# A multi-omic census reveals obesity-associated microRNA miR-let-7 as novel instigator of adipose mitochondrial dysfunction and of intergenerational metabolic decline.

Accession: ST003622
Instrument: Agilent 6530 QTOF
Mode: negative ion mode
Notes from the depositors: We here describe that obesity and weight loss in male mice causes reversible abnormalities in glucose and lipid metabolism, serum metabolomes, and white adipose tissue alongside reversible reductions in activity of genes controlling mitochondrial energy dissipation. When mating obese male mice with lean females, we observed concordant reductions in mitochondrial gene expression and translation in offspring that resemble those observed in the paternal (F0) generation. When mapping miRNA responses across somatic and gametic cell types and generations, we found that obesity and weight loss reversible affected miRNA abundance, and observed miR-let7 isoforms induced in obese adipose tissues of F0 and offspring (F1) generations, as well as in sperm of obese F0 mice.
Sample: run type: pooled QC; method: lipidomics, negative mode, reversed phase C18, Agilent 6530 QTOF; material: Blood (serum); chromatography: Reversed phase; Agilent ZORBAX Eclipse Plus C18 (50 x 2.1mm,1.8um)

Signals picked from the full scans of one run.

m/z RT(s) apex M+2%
708.352 61 3.6e3 -
216.932 61 4.8e3 -
156.999 62 5.1e3 -
586.359 62 4.8e3 -
587.363 62 2.1e4 10
476.275 63 3.7e4 7
558.284 63 4.3e3 -
742.353 63 3.7e3 -
578.344 63 4.4e5 6
660.347 63 1.9e4 13
1097.677 63 1.3e4 20
736.335 63 5.8e3 -
504.306 63 5.6e3 -
1121.678 64 1.0e4 23
1145.677 64 6.0e3 28
626.344 64 6.6e4 -
500.279 64 6.4e4 6
343.225 64 6.0e3 -
221.152 64 3.7e3 -
602.344 65 1.9e5 -
524.276 65 5.2e4 7
543.333 65 3.3e4 8
582.284 65 7.0e3 -
606.284 65 5.6e3 -
528.307 65 3.5e3 -
319.224 65 2.4e4 -
684.348 65 8.7e3 -
542.335 65 7.4e3 -
197.152 66 1.4e4 -
401.225 66 1.1e4 -
279.155 66 6.2e3 -
250.142 66 4.3e3 -
628.352 67 6.6e3 -
269.210 67 6.1e3 -
309.173 67 3.7e3 -
156.995 67 5.5e3 -
1287.018 67 4.7e3 -
446.202 68 5.1e3 -
181.069 68 4.3e3 -
291.195 68 3.9e3 -
